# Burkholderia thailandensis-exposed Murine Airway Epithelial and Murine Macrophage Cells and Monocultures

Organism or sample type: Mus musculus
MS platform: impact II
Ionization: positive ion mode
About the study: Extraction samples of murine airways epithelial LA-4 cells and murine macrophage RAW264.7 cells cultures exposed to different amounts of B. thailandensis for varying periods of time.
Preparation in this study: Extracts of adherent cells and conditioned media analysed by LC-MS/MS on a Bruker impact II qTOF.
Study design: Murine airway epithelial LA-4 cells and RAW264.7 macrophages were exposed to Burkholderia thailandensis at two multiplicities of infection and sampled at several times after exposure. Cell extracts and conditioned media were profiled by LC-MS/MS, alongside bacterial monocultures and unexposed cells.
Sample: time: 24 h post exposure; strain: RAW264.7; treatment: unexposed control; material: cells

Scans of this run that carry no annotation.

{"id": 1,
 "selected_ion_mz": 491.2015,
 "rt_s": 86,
 "masses": [160.042, 491.200, 176.070, 114.036, 217.064, 289.138, 162.076, 307.150, 144.065, 411.684, 335.106, 187.107, 349.161, 91.053],
 "heights": [100, 24, 21, 18, 18, 18, 17, 16, 9, 5, 5, 4, 3, 3]}

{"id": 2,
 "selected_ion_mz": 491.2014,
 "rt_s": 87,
 "masses": [160.042, 491.201, 176.070, 162.076, 217.064, 289.140, 114.036, 307.149, 271.129, 144.066, 220.043, 411.683, 335.106, 187.108, 85.027],
 "heights": [100, 22, 21, 18, 18, 18, 16, 14, 12, 8, 8, 5, 5, 4, 2]}

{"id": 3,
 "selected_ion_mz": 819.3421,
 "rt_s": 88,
 "masses": [819.343, 163.107, 176.070, 162.076, 289.140, 193.097, 335.106, 217.065, 144.065, 102.054],
 "heights": [100, 78, 46, 43, 28, 22, 17, 10, 5, 3]}

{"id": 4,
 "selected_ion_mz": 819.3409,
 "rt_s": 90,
 "masses": [163.107, 819.342, 176.070, 160.042, 289.139, 193.097, 335.107, 217.064, 307.150, 144.065, 85.027],
 "heights": [100, 96, 57, 54, 26, 25, 21, 12, 11, 9, 3]}

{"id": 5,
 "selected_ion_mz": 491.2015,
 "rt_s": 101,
 "masses": [160.042, 491.202, 176.070, 162.076, 289.139, 307.149, 114.036, 217.065, 144.065, 91.053],
 "heights": [100, 26, 21, 18, 18, 16, 15, 15, 9, 5]}

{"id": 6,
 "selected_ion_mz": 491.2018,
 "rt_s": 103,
 "masses": [160.042, 491.202, 176.071, 289.139, 114.036, 162.076, 217.064, 144.066, 482.196, 91.053],
 "heights": [100, 31, 21, 20, 18, 15, 14, 12, 5, 4]}

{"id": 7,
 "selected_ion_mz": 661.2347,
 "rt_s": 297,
 "masses": [309.127, 174.058, 353.117, 160.042, 128.053, 177.102, 263.123, 100.039],
 "heights": [100, 42, 23, 10, 10, 8, 7, 2]}

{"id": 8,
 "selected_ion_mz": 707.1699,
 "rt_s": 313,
 "masses": [353.116, 160.042, 174.058, 309.127, 128.052, 217.065, 357.089],
 "heights": [100, 57, 51, 44, 13, 9, 6]}

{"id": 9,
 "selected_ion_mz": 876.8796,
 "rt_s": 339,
 "masses": [868.367, 289.151, 175.108, 504.158, 519.240, 118.086],
 "heights": [100, 20, 15, 13, 6, 4]}

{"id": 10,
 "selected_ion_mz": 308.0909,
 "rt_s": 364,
 "masses": [156.076, 108.044, 154.061, 218.022],
 "heights": [100, 78, 19, 10]}

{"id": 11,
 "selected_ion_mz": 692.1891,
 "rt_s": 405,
 "masses": [357.088, 198.052, 182.025, 239.080],
 "heights": [100, 55, 36, 4]}

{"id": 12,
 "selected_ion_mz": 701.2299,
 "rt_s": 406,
 "masses": [367.132, 160.042, 335.107, 217.065, 90.054, 200.037],
 "heights": [100, 79, 27, 27, 9, 4]}

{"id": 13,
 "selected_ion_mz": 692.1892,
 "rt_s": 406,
 "masses": [357.088, 198.052, 182.025, 313.098, 239.079],
 "heights": [100, 50, 30, 5, 3]}

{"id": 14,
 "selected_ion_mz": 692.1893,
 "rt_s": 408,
 "masses": [357.088, 198.053, 182.024, 313.099, 239.081],
 "heights": [100, 54, 31, 5, 3]}

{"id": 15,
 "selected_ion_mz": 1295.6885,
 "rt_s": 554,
 "masses": [1292.536, 357.139, 244.092, 470.223, 1294.149, 1291.227, 1293.999, 120.080, 86.096, 104.052],
 "heights": [100, 19, 17, 11, 10, 9, 8, 6, 4, 3]}

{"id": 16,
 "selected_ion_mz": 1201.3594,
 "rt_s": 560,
 "masses": [244.092, 357.140, 86.095, 1199.070, 1199.213, 1199.705, 470.225],
 "heights": [100, 94, 84, 78, 75, 74, 70]}

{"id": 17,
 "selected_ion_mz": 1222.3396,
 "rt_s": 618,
 "masses": [441.161, 1219.768],
 "heights": [100, 66]}

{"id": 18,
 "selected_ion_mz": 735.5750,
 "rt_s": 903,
 "masses": [379.282, 184.073, 733.558, 86.096],
 "heights": [100, 93, 10, 4]}

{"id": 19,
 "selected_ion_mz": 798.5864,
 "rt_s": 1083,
 "masses": [184.073, 149.023, 391.285, 413.267, 113.131],
 "heights": [100, 71, 27, 11, 8]}

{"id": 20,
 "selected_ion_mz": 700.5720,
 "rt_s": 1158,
 "masses": [264.269, 184.073, 682.560, 282.279],
 "heights": [100, 35, 22, 16]}

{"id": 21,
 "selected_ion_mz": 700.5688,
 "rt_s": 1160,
 "masses": [264.268, 184.073, 682.561, 520.509],
 "heights": [100, 38, 23, 14]}

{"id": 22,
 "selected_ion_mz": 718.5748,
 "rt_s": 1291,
 "masses": [184.073, 718.574, 86.095],
 "heights": [100, 13, 4]}

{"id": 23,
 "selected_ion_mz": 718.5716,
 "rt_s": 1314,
 "masses": [184.073, 718.573, 86.095],
 "heights": [100, 13, 5]}

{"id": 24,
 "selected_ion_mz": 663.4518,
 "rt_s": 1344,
 "masses": [495.266, 663.452, 439.204, 383.141, 607.390, 551.328, 327.079],
 "heights": [100, 75, 68, 22, 16, 13, 4]}

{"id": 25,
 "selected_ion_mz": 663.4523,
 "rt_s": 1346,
 "masses": [495.265, 663.452, 439.203, 383.141, 607.390, 551.328, 327.079, 147.116],
 "heights": [100, 90, 70, 24, 17, 14, 5, 3]}

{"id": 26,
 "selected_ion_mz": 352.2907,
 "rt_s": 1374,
 "masses": [184.073, 264.268, 86.095, 98.984],
 "heights": [100, 51, 13, 2]}
